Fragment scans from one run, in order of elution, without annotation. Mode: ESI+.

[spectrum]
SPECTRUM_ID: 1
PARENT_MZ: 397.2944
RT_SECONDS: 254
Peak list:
1. 133.0994 | 722
2. 135.1173 | 542
3. 279.2303 | 585
4. 293.2057 | 566
5. 343.2657 | 764
6. 361.2737 | 670
7. 362.2830 | 613
8. 379.2863 | 547
9. 395.2062 | 1000
10. 395.2672 | 547

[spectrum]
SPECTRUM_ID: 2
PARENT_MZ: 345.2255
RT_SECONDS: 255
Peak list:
1. 109.1001 | 837
2. 155.1063 | 571
3. 163.1114 | 744
4. 165.1260 | 665
5. 171.1030 | 778
6. 184.0751 | 916
7. 309.2093 | 976
8. 310.2110 | 719
9. 311.2212 | 700
10. 327.2140 | 1000

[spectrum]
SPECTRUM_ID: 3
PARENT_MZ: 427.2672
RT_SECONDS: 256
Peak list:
1. 175.0765 | 500
2. 189.1250 | 397
3. 225.1298 | 397
4. 324.1319 | 996
5. 326.1372 | 414
6. 377.2782 | 402
7. 391.2475 | 438
8. 411.2219 | 406
9. 425.2096 | 676
10. 427.2657 | 1000

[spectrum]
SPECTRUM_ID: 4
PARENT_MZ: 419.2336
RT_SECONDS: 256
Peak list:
1. 149.0605 | 530
2. 151.1146 | 498
3. 171.1019 | 940
4. 227.1290 | 835
5. 231.1242 | 936
6. 245.1361 | 1000
7. 246.1411 | 546
8. 401.2180 | 896
9. 417.2285 | 614
10. 417.2646 | 835

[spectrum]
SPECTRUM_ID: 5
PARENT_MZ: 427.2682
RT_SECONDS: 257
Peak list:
1. 117.0928 | 542
2. 125.0953 | 786
3. 175.0734 | 821
4. 175.1306 | 552
5. 199.1002 | 627
6. 377.2702 | 547
7. 395.1351 | 537
8. 407.1479 | 587
9. 425.2526 | 607
10. 427.2686 | 1000

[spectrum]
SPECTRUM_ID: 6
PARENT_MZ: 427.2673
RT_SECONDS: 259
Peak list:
1. 99.0801 | 936
2. 109.0619 | 784
3. 109.1032 | 739
4. 159.1188 | 834
5. 163.1125 | 771
6. 165.0890 | 905
7. 377.2254 | 739
8. 425.2217 | 1000
9. 425.2449 | 777
10. 427.2656 | 981

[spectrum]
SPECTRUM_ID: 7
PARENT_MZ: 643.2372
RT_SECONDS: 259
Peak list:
1. 107.0849 | 455
2. 149.1319 | 515
3. 181.0492 | 537
4. 191.0678 | 832
5. 225.0724 | 567
6. 235.0952 | 563
7. 389.1950 | 593
8. 417.1518 | 1000
9. 641.3553 | 489
10. 643.2434 | 537

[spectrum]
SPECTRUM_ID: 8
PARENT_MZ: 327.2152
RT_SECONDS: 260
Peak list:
1. 141.0884 | 536
2. 161.0985 | 456
3. 163.1117 | 449
4. 177.1270 | 437
5. 205.1169 | 456
6. 223.1311 | 604
7. 273.1872 | 464
8. 291.1952 | 559
9. 309.2027 | 966
10. 327.2122 | 1000

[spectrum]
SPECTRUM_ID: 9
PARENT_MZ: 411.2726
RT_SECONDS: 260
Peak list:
1. 119.0851 | 587
2. 123.0789 | 643
3. 125.0937 | 893
4. 143.1080 | 882
5. 167.0673 | 657
6. 191.1425 | 733
7. 224.1405 | 681
8. 409.2213 | 1000
9. 409.2496 | 930
10. 411.2698 | 606

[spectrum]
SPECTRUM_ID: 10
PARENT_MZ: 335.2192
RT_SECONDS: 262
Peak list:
1. 107.0828 | 153
2. 145.0572 | 102
3. 183.1016 | 105
4. 257.1472 | 144
5. 284.6868 | 110
6. 317.1638 | 149
7. 333.1742 | 263
8. 333.2016 | 286
9. 333.2462 | 142
10. 335.2183 | 1000

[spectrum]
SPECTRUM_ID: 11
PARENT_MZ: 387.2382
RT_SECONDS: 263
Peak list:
1. 151.1109 | 374
2. 183.1044 | 357
3. 205.1304 | 364
4. 209.1567 | 337
5. 305.0783 | 347
6. 335.2172 | 439
7. 385.2075 | 337
8. 385.2597 | 479
9. 385.2903 | 1000
10. 387.2328 | 942

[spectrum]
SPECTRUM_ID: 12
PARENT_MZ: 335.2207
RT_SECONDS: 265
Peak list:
1. 93.0685 | 92
2. 95.0862 | 111
3. 151.0927 | 108
4. 167.0726 | 124
5. 241.0871 | 131
6. 277.1731 | 87
7. 279.2323 | 110
8. 333.1650 | 197
9. 333.2030 | 147
10. 335.2202 | 1000

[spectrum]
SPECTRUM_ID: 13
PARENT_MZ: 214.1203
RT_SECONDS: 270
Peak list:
1. 95.0854 | 311
2. 97.0661 | 238
3. 109.0647 | 285
4. 127.9832 | 235
5. 138.0913 | 268
6. 141.0577 | 271
7. 149.1366 | 324
8. 177.1305 | 308
9. 195.1346 | 305
10. 214.1225 | 1000

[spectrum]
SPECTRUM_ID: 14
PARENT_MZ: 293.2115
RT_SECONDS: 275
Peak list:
1. 95.0841 | 709
2. 99.0443 | 722
3. 123.0799 | 1000
4. 147.1171 | 742
5. 155.1070 | 967
6. 183.0950 | 874
7. 235.1392 | 643
8. 275.1989 | 855
9. 277.2136 | 788
10. 293.2110 | 762

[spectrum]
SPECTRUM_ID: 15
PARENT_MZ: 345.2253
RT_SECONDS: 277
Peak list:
1. 97.0829 | 51
2. 121.0997 | 56
3. 137.0609 | 53
4. 157.1202 | 60
5. 173.1214 | 52
6. 177.0843 | 52
7. 277.0730 | 56
8. 312.2285 | 75
9. 325.2039 | 57
10. 345.2248 | 1000

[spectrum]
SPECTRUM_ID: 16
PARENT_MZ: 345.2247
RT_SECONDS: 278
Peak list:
1. 131.0876 | 77
2. 137.0957 | 79
3. 163.1127 | 76
4. 171.1016 | 77
5. 201.1287 | 75
6. 291.1951 | 99
7. 293.2151 | 98
8. 309.1508 | 77
9. 329.1759 | 91
10. 345.2242 | 1000

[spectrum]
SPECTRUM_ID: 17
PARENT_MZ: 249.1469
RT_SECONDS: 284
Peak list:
1. 133.1006 | 122
2. 139.1100 | 111
3. 151.1097 | 111
4. 155.0748 | 136
5. 189.0895 | 111
6. 209.0975 | 122
7. 231.0702 | 151
8. 231.1532 | 144
9. 232.2063 | 111
10. 249.1440 | 1000

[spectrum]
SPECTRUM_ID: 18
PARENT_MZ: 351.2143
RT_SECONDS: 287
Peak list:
1. 133.1014 | 113
2. 151.1562 | 74
3. 161.1345 | 93
4. 171.1443 | 74
5. 184.0746 | 80
6. 207.0272 | 79
7. 264.1504 | 75
8. 335.2718 | 74
9. 349.2024 | 149
10. 351.2148 | 1000

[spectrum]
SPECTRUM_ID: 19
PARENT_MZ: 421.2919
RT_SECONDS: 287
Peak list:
1. 109.0275 | 52
2. 346.2171 | 52
3. 361.2368 | 53
4. 362.2342 | 58
5. 384.2433 | 53
6. 401.2698 | 59
7. 404.2813 | 57
8. 419.2397 | 160
9. 419.2758 | 248
10. 421.2921 | 1000

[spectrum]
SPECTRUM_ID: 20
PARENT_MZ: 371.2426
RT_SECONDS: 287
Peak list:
1. 109.1045 | 556
2. 119.0833 | 425
3. 125.0963 | 514
4. 127.1100 | 324
5. 167.0778 | 251
6. 199.1318 | 667
7. 229.1418 | 600
8. 292.1974 | 362
9. 353.2342 | 451
10. 371.2375 | 1000

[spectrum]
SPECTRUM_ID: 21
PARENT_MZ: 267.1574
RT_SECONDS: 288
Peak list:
1. 81.0716 | 131
2. 111.0859 | 107
3. 123.0782 | 117
4. 195.1043 | 122
5. 209.1213 | 147
6. 209.2299 | 107
7. 226.0884 | 112
8. 234.1218 | 117
9. 249.1454 | 122
10. 267.1567 | 1000

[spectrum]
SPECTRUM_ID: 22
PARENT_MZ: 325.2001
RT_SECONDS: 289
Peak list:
1. 107.0841 | 770
2. 119.0844 | 605
3. 137.0980 | 612
4. 163.1126 | 605
5. 171.0116 | 664
6. 193.1211 | 1000
7. 195.0987 | 723
8. 281.2122 | 645
9. 291.2015 | 638
10. 307.1879 | 987

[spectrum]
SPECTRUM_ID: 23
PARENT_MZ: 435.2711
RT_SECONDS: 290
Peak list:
1. 123.0809 | 51
2. 125.0984 | 46
3. 227.1285 | 55
4. 228.1254 | 39
5. 229.1446 | 47
6. 245.1339 | 48
7. 399.2386 | 76
8. 415.2565 | 38
9. 433.2543 | 179
10. 435.2726 | 1000

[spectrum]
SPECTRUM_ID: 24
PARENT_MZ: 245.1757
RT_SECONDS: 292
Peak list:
1. 86.0595 | 286
2. 139.1098 | 267
3. 147.1187 | 256
4. 163.1521 | 436
5. 181.1608 | 417
6. 183.0369 | 263
7. 186.1140 | 256
8. 189.1331 | 278
9. 210.0155 | 259
10. 245.1726 | 1000

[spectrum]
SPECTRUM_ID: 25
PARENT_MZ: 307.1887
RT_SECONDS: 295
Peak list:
1. 123.0804 | 285
2. 203.1069 | 374
3. 245.1881 | 303
4. 265.1823 | 335
5. 273.1894 | 442
6. 289.1805 | 395
7. 291.1947 | 475
8. 305.1670 | 338
9. 305.1949 | 285
10. 307.1926 | 1000

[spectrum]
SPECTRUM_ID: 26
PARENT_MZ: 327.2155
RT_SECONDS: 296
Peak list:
1. 95.0860 | 743
2. 117.0689 | 449
3. 119.0844 | 472
4. 125.0946 | 560
5. 181.1154 | 472
6. 209.1147 | 633
7. 227.1746 | 440
8. 275.2027 | 463
9. 292.1988 | 417
10. 327.2131 | 1000

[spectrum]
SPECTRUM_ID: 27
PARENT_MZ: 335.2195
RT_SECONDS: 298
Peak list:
1. 83.0471 | 40
2. 107.0849 | 69
3. 149.0590 | 37
4. 184.0767 | 37
5. 252.1822 | 37
6. 303.1020 | 37
7. 308.1757 | 41
8. 333.1615 | 48
9. 333.2064 | 76
10. 335.2207 | 1000

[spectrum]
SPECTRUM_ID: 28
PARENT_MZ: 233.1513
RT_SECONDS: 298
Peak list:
1. 114.0705 | 76
2. 121.0975 | 79
3. 159.1364 | 79
4. 162.0993 | 96
5. 172.0957 | 136
6. 181.0869 | 80
7. 191.0972 | 81
8. 224.1376 | 83
9. 231.1442 | 94
10. 233.1511 | 1000

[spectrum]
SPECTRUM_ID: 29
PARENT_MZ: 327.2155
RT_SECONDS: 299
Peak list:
1. 137.0962 | 392
2. 149.0959 | 502
3. 265.2144 | 385
4. 273.1802 | 555
5. 289.1860 | 438
6. 291.1945 | 607
7. 293.2139 | 374
8. 309.2065 | 358
9. 325.1617 | 389
10. 327.2129 | 1000

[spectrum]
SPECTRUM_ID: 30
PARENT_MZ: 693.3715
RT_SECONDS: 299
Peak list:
1. 184.0728 | 1000
2. 250.0872 | 276
3. 277.2163 | 485
4. 351.2516 | 852
5. 352.2599 | 282
6. 369.2640 | 480
7. 532.3046 | 243
8. 690.3625 | 303
9. 691.4039 | 369
10. 693.3810 | 377

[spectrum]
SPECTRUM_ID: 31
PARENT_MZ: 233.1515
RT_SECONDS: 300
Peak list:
1. 93.0723 | 178
2. 119.0793 | 134
3. 143.1003 | 128
4. 151.0754 | 132
5. 172.0953 | 178
6. 173.1012 | 159
7. 200.0934 | 165
8. 214.1089 | 130
9. 223.1504 | 141
10. 233.1513 | 1000

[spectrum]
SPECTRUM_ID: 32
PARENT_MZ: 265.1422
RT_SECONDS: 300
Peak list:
1. 135.0793 | 283
2. 167.1058 | 209
3. 172.0947 | 201
4. 187.1164 | 297
5. 201.1270 | 245
6. 219.1857 | 184
7. 232.1243 | 184
8. 247.1309 | 280
9. 249.1514 | 308
10. 265.1404 | 1000

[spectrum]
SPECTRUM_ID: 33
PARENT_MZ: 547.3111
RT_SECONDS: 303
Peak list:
1. 125.0957 | 520
2. 143.1058 | 474
3. 171.1031 | 635
4. 213.1132 | 474
5. 341.1930 | 510
6. 371.2469 | 467
7. 387.2024 | 431
8. 529.2996 | 1000
9. 545.3449 | 658
10. 547.3101 | 525

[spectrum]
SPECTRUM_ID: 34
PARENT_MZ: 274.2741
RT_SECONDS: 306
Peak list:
1. 119.0906 | 160
2. 132.1002 | 162
3. 153.0908 | 141
4. 174.1377 | 181
5. 229.0736 | 127
6. 237.1848 | 165
7. 238.1942 | 127
8. 257.2492 | 137
9. 272.2586 | 287
10. 274.2715 | 1000

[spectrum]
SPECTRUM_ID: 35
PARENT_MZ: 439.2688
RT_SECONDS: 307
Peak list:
1. 97.1039 | 368
2. 111.0807 | 250
3. 125.0959 | 242
4. 184.0774 | 268
5. 279.1924 | 298
6. 293.2140 | 261
7. 423.2349 | 259
8. 437.2491 | 236
9. 437.2749 | 341
10. 439.2670 | 1000

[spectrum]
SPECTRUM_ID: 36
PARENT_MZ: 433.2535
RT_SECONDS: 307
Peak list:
1. 207.0941 | 101
2. 227.1252 | 102
3. 261.2232 | 90
4. 277.2144 | 76
5. 294.1529 | 76
6. 335.1817 | 91
7. 415.2448 | 88
8. 417.2556 | 110
9. 431.2395 | 177
10. 433.2563 | 1000

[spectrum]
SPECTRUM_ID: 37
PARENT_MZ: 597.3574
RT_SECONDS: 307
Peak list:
1. 107.0854 | 111
2. 227.1281 | 136
3. 335.2213 | 106
4. 409.1836 | 135
5. 409.2508 | 119
6. 423.1992 | 131
7. 595.3140 | 122
8. 595.3271 | 249
9. 595.3420 | 285
10. 597.3599 | 1000

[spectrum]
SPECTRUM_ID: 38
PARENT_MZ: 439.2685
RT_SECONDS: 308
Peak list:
1. 101.0580 | 166
2. 117.0690 | 190
3. 125.0939 | 204
4. 149.1315 | 228
5. 184.0749 | 160
6. 215.1255 | 156
7. 227.1307 | 236
8. 245.1368 | 150
9. 437.2594 | 179
10. 439.2695 | 1000

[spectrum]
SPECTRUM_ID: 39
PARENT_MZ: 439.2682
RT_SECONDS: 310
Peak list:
1. 97.0996 | 144
2. 149.1308 | 116
3. 153.0930 | 187
4. 159.1241 | 137
5. 227.1285 | 157
6. 299.1518 | 157
7. 405.2647 | 119
8. 437.2193 | 150
9. 437.2564 | 224
10. 439.2679 | 1000

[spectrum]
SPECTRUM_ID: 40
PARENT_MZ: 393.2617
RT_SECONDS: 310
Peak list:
1. 109.0634 | 527
2. 126.1024 | 388
3. 149.0262 | 582
4. 171.1216 | 413
5. 172.0452 | 428
6. 184.1440 | 543
7. 377.2654 | 458
8. 391.2031 | 642
9. 391.2409 | 672
10. 393.2614 | 1000

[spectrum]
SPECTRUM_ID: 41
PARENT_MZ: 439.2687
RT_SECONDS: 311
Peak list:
1. 93.0733 | 193
2. 105.0721 | 245
3. 125.0971 | 165
4. 133.1014 | 210
5. 137.0956 | 180
6. 227.1295 | 246
7. 421.3260 | 173
8. 437.2448 | 314
9. 437.2812 | 178
10. 439.2687 | 1000

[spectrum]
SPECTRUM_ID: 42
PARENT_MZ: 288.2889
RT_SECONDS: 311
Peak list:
1. 104.1104 | 94
2. 106.0839 | 96
3. 109.1028 | 80
4. 145.1002 | 83
5. 153.0993 | 97
6. 155.1054 | 100
7. 186.1295 | 79
8. 251.1966 | 138
9. 253.1617 | 118
10. 288.2886 | 1000

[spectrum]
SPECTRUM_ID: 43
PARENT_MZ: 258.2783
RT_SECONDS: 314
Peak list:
1. 101.0600 | 51
2. 107.0849 | 68
3. 141.0924 | 102
4. 173.0611 | 52
5. 179.1765 | 69
6. 193.1625 | 51
7. 219.2300 | 48
8. 232.1335 | 49
9. 239.2015 | 59
10. 258.2797 | 1000

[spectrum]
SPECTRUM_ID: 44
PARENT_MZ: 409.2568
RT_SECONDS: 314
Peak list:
1. 123.0788 | 268
2. 125.0969 | 180
3. 137.1306 | 207
4. 171.1364 | 195
5. 184.0715 | 177
6. 227.1290 | 184
7. 285.1901 | 187
8. 407.2362 | 381
9. 407.2894 | 189
10. 409.2564 | 1000

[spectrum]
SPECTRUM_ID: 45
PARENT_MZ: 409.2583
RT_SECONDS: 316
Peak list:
1. 95.0877 | 403
2. 99.0809 | 344
3. 155.1088 | 328
4. 199.1277 | 292
5. 223.1328 | 287
6. 225.1425 | 346
7. 390.2562 | 248
8. 391.2475 | 271
9. 407.2460 | 279
10. 409.2573 | 1000

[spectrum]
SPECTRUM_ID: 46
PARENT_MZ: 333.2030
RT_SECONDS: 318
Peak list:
1. 95.0835 | 135
2. 136.0525 | 124
3. 183.0967 | 97
4. 189.1223 | 119
5. 193.0962 | 98
6. 216.1882 | 108
7. 259.1562 | 97
8. 275.1610 | 151
9. 314.1377 | 198
10. 333.2035 | 1000

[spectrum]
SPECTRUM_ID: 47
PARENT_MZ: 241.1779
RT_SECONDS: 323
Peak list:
1. 85.1033 | 134
2. 93.0705 | 228
3. 99.0437 | 190
4. 121.1019 | 123
5. 187.1536 | 128
6. 195.1422 | 134
7. 205.1227 | 146
8. 221.1092 | 138
9. 225.1511 | 123
10. 241.1798 | 1000

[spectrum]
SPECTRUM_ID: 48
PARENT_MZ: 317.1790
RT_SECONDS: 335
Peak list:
1. 113.0980 | 354
2. 187.1153 | 354
3. 204.0685 | 309
4. 263.2494 | 354
5. 279.2320 | 395
6. 280.2372 | 466
7. 299.1696 | 659
8. 300.1750 | 637
9. 301.2161 | 534
10. 317.1820 | 1000

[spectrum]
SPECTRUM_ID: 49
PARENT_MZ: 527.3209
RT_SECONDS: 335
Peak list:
1. 193.1272 | 290
2. 193.1541 | 285
3. 201.1934 | 294
4. 227.1273 | 822
5. 339.2089 | 341
6. 385.2203 | 551
7. 399.2445 | 292
8. 507.2626 | 280
9. 509.3181 | 357
10. 527.3189 | 1000

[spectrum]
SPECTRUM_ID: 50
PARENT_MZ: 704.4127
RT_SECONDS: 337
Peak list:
1. 104.1083 | 64
2. 125.0976 | 48
3. 184.0737 | 1000
4. 227.1295 | 62
5. 237.1518 | 59
6. 501.3235 | 54
7. 688.4163 | 88
8. 689.4200 | 51
9. 702.4154 | 71
10. 704.4128 | 454

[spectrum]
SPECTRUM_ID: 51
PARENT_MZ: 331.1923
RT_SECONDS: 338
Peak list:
1. 91.0552 | 190
2. 101.0619 | 139
3. 144.0699 | 131
4. 269.1885 | 209
5. 273.1365 | 136
6. 295.2227 | 193
7. 313.1860 | 255
8. 314.1881 | 219
9. 329.2278 | 149
10. 331.1942 | 1000

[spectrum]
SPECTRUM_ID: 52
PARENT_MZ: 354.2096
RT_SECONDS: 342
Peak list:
1. 91.0543 | 86
2. 159.0122 | 130
3. 184.0758 | 132
4. 295.1706 | 118
5. 313.1830 | 791
6. 314.1879 | 153
7. 315.1741 | 115
8. 331.1944 | 1000
9. 332.1951 | 287
10. 333.1940 | 101

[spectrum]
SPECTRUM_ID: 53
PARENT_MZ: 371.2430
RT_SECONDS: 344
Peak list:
1. 97.0972 | 395
2. 125.0922 | 441
3. 147.1163 | 566
4. 149.1366 | 605
5. 155.1193 | 336
6. 184.0728 | 371
7. 227.1223 | 488
8. 323.2047 | 328
9. 334.3028 | 340
10. 371.2376 | 1000

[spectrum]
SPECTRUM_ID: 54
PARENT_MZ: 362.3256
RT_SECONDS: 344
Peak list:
1. 95.0860 | 811
2. 123.0809 | 695
3. 147.1187 | 484
4. 149.1342 | 537
5. 161.1338 | 521
6. 217.1405 | 532
7. 326.3100 | 463
8. 343.2482 | 563
9. 345.2400 | 958
10. 362.3236 | 1000

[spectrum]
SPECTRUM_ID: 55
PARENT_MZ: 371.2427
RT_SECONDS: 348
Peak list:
1. 95.0843 | 133
2. 97.0997 | 190
3. 107.0857 | 168
4. 125.0968 | 195
5. 127.1125 | 209
6. 171.1027 | 129
7. 184.0728 | 125
8. 189.1110 | 148
9. 227.1279 | 158
10. 371.2410 | 1000

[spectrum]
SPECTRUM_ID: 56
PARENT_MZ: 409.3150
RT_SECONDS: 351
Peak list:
1. 85.1030 | 341
2. 89.0613 | 538
3. 133.0860 | 749
4. 151.1096 | 332
5. 177.1082 | 598
6. 267.1616 | 283
7. 283.1733 | 766
8. 349.2604 | 280
9. 391.2814 | 358
10. 409.3126 | 1000

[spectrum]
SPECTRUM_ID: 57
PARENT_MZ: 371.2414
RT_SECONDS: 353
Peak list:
1. 125.1006 | 91
2. 133.0982 | 80
3. 137.0607 | 97
4. 195.1763 | 93
5. 328.2068 | 110
6. 333.2438 | 76
7. 346.2092 | 97
8. 351.2448 | 79
9. 355.2545 | 76
10. 371.2423 | 1000

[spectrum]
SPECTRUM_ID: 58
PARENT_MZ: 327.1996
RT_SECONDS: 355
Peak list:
1. 91.0545 | 784
2. 105.0707 | 496
3. 107.0869 | 602
4. 131.0921 | 369
5. 145.1233 | 648
6. 159.0084 | 398
7. 161.1313 | 491
8. 273.1870 | 331
9. 311.2128 | 576
10. 327.2027 | 1000

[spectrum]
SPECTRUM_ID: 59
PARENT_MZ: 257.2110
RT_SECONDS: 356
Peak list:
1. 95.0860 | 656
2. 97.0985 | 598
3. 101.0580 | 592
4. 109.1011 | 704
5. 124.1198 | 497
6. 193.1940 | 968
7. 203.1786 | 1000
8. 222.1963 | 831
9. 239.2004 | 587
10. 257.2134 | 550

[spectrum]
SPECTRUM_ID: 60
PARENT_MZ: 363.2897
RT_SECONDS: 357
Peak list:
1. 93.0684 | 678
2. 109.0664 | 563
3. 109.1000 | 672
4. 135.1185 | 1000
5. 147.1165 | 760
6. 149.1321 | 814
7. 187.1484 | 552
8. 193.1596 | 552
9. 195.1235 | 606
10. 215.1818 | 508

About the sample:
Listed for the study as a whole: Homo sapiens, environmental samples
Mass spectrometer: maXis
Preparation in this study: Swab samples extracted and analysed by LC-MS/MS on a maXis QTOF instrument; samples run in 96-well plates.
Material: house floor surface
Project: Amazon skin and environmental samples
Keywords: Amazon, skin, environment
Repository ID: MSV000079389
